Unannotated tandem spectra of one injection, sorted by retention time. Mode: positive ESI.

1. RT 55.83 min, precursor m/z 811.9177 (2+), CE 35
736.8241 (100), 680.2739 (48), 737.5206 (42), 1165.5365 (18), 788.4312 (16), 680.9363 (15), 666.6069 (14), 722.8954 (10), 793.7306 (9), 789.0799 (9), 1164.5739 (8), 1066.5107 (7), 1222.6625 (7), 1166.5339 (7)

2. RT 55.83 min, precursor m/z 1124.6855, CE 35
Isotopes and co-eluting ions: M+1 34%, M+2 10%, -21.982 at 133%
1065.6578 (100), 1066.6538 (86), 1105.6580 (22), 1106.6700 (20), 994.6091 (8), 995.6396 (6), 1096.6697 (4)

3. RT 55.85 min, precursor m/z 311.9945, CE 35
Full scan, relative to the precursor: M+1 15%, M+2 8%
284.0202 (100), 269.8958 (57), 246.0904 (52), 248.0901 (30), 203.9339 (19), 283.2238 (19), 247.1163 (17), 206.0835 (11), 245.2440 (6), 211.1636 (6), 249.1473 (5), 210.1088 (5)

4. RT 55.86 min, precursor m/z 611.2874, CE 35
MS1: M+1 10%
398.2656 (100), 449.2681 (96), 397.2515 (46), 448.2457 (45), 578.2623 (32), 450.2628 (32), 399.3459 (25), 195.1815 (18), 437.2104 (14), 579.2410 (14), 366.1748 (13), 369.2401 (10), 436.2545 (7), 196.1109 (7)

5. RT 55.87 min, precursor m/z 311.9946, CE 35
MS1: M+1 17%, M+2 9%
284.0670 (100), 246.1113 (65), 269.9376 (57), 248.0581 (36), 203.9636 (23), 283.1737 (20), 247.1116 (20), 206.0746 (12), 211.1255 (8), 269.1390 (8), 210.0522 (7), 177.0011 (5), 245.1745 (5), 249.1632 (4)

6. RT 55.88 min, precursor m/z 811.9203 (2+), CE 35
736.7726 (100), 680.4496 (65), 737.4980 (52), 788.5944 (29), 1165.6223 (21), 722.8827 (14), 794.2203 (11), 1166.5996 (10), 1066.5226 (9), 1164.5594 (9), 1222.6880 (8), 681.5053 (8), 802.2489 (8), 666.1777 (8)

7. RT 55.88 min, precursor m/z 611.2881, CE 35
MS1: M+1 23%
449.2151 (100), 398.2757 (97), 397.2950 (44), 448.2250 (43), 578.2810 (29), 450.2838 (29), 399.2678 (25), 195.0820 (16), 437.2286 (15), 579.2958 (13), 366.2654 (11), 369.2189 (10), 365.2798 (7), 436.2086 (6)

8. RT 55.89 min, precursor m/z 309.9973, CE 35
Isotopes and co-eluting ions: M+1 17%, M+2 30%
281.9519 (100), 267.9769 (51), 246.0584 (50), 243.9969 (25), 203.9870 (16), 202.0746 (9), 247.1731 (8), 209.0787 (8), 177.0046 (5), 244.9979 (5)

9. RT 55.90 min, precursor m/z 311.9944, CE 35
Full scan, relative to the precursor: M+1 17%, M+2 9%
284.0984 (100), 246.0305 (58), 269.8959 (57), 248.0295 (31), 283.1892 (20), 204.0110 (18), 247.0800 (17), 206.0007 (9), 177.0344 (6), 211.1495 (6), 210.1147 (5)

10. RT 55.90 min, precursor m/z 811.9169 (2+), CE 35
736.7911 (100), 680.2861 (54), 737.5273 (46), 681.0617 (23), 788.3981 (20), 1165.5527 (18), 722.8901 (14), 793.7087 (13), 666.2917 (10), 789.1866 (10), 1066.4761 (8), 802.3946 (8), 728.2536 (7), 1164.5750 (7)

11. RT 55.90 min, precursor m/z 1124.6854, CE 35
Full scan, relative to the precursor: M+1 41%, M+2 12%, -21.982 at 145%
1066.6746 (100), 1065.6689 (79), 1106.7190 (24), 1105.6636 (19), 995.6306 (7), 994.6057 (6), 1038.6672 (4)

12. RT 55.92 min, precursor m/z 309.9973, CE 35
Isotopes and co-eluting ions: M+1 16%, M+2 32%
281.9698 (100), 268.0030 (55), 246.1002 (49), 244.0545 (31), 204.0484 (19), 202.0534 (9), 247.1490 (9), 209.1306 (8), 208.1619 (6), 245.1753 (6), 177.0738 (5)

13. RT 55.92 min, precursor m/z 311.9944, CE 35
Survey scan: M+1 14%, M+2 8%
283.9368 (100), 246.0502 (62), 269.9596 (54), 248.0853 (28), 204.0242 (19), 247.1920 (13), 206.1232 (8), 211.1283 (6), 177.1138 (6), 249.0479 (5), 210.1052 (4)

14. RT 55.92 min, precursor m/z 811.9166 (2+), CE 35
736.7809 (100), 680.2579 (51), 737.5360 (50), 681.0447 (21), 1165.5417 (20), 788.3147 (20), 666.4928 (16), 789.0597 (14), 722.8832 (11), 793.6610 (10), 1166.5996 (9), 1164.4819 (9), 1222.5825 (8), 802.2971 (7)

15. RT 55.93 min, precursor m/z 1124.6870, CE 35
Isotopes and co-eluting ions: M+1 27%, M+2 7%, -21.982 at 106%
1066.6641 (100), 1065.6841 (90), 1106.6635 (27), 1105.7178 (20), 994.6001 (7), 995.6115 (7)

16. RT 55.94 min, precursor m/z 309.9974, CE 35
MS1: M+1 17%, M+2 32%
282.0002 (100), 246.1214 (64), 267.9426 (64), 244.0797 (31), 203.9232 (19), 245.1066 (12), 202.0917 (12), 247.1516 (8), 209.0721 (7), 208.2140 (6), 177.0928 (6), 210.1078 (4)

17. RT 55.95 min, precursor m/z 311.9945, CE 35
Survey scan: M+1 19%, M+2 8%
283.9748 (100), 246.0345 (57), 269.9750 (53), 248.1451 (29), 203.9340 (18), 247.1657 (10), 205.9244 (9), 211.1774 (5), 249.1361 (5), 241.9828 (4), 177.0316 (4), 210.1280 (4)

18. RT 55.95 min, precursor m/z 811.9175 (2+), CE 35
736.9715 (100), 680.2866 (36), 788.5787 (19), 681.0512 (16), 1165.5970 (13), 723.0279 (12), 737.9254 (10), 666.1883 (9), 793.7078 (7), 1164.5703 (6), 802.5052 (6), 1066.4771 (5), 1222.6116 (5), 1166.6248 (5)

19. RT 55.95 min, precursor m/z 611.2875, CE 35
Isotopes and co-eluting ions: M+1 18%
449.2485 (100), 398.2709 (98), 448.2877 (48), 397.2650 (42), 578.2556 (31), 450.2289 (19), 399.2950 (18), 195.1501 (13), 437.2129 (12), 366.2873 (11), 369.2982 (10), 579.2011 (9), 593.3374 (7), 436.2537 (7)

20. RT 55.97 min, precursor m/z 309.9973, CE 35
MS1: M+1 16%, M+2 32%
281.9710 (100), 267.9937 (55), 246.1144 (52), 244.0292 (26), 204.0188 (15), 245.3028 (9), 202.0264 (8), 247.1666 (7), 177.0049 (6), 208.0855 (5), 209.1042 (5)

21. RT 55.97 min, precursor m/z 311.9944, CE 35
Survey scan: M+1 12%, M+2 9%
283.9608 (100), 246.0762 (48), 269.9948 (47), 248.0531 (26), 203.9689 (16), 206.0594 (11), 247.1176 (11), 179.0803 (5), 249.1192 (5), 177.0143 (5), 245.2574 (4), 211.1260 (4)

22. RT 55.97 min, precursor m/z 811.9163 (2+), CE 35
736.8419 (100), 680.2286 (49), 737.5153 (46), 681.0630 (22), 1165.6029 (20), 788.3083 (19), 722.7997 (13), 666.2308 (13), 793.7349 (12), 789.0482 (11), 802.2542 (9), 1066.5381 (8), 1166.6016 (8), 1164.5841 (8)

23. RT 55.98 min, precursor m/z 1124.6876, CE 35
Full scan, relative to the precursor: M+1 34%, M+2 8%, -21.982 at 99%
1065.6584 (100), 1066.6365 (91), 1106.6714 (25), 1105.6824 (21), 995.6141 (8), 994.5645 (7)

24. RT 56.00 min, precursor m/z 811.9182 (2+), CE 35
737.0137 (100), 680.2679 (33), 681.0462 (19), 1165.5525 (14), 723.0810 (11), 788.3721 (11), 789.0639 (10), 666.5531 (9), 793.6921 (8), 738.0252 (7), 1166.5962 (6), 1222.5859 (5), 1164.5887 (5), 1066.4651 (5)

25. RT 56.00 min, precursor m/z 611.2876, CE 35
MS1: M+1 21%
449.2194 (100), 398.2871 (95), 448.2123 (43), 397.3317 (41), 578.2271 (32), 450.1949 (20), 399.2659 (19), 437.2100 (15), 195.1561 (12), 366.2437 (12), 369.2366 (10), 579.3508 (10), 436.2272 (8), 368.3408 (7)

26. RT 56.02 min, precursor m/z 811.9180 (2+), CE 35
737.0363 (100), 680.2262 (42), 681.0833 (23), 788.5784 (16), 723.1140 (14), 738.0002 (14), 1165.6042 (14), 1166.6664 (10), 666.5876 (9), 1222.5593 (7), 1066.4810 (7), 802.2624 (6), 1164.5750 (6), 794.3726 (5)

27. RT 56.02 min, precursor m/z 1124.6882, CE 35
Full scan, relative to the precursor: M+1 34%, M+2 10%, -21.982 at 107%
1066.6649 (100), 1065.6542 (89), 1106.6709 (29), 1105.6460 (18), 995.6541 (7), 994.5959 (5)

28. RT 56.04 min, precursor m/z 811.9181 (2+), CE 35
736.7910 (100), 680.2858 (51), 737.5259 (49), 681.0385 (22), 1165.5497 (18), 788.4173 (18), 789.1472 (13), 723.1718 (12), 666.2933 (12), 793.7022 (10), 1166.5504 (9), 1164.5698 (8), 1222.6121 (8), 1066.5437 (7)

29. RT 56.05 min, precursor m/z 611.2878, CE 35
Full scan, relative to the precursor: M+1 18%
449.2463 (100), 398.2851 (93), 397.3018 (40), 448.2318 (39), 578.3462 (27), 450.2058 (19), 399.2870 (14), 437.2112 (14), 195.1177 (13), 366.2438 (11), 369.2299 (8), 196.2319 (7), 436.2173 (7), 236.1512 (6)

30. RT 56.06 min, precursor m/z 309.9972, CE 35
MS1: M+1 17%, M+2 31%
282.0245 (100), 268.0234 (53), 246.1380 (52), 243.9747 (29), 203.9186 (18), 247.1121 (10), 245.1784 (10), 202.0598 (8), 209.0973 (8), 176.9926 (6), 208.1709 (5)

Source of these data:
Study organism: Brassica oleracea var. capitata
Mass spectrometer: LTQ-FT (Thermo Fisher Scientific)
Sample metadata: organism: Brassica oleracea var. capitata; tissue: leaf; cultivar: Satsukiou
Dataset: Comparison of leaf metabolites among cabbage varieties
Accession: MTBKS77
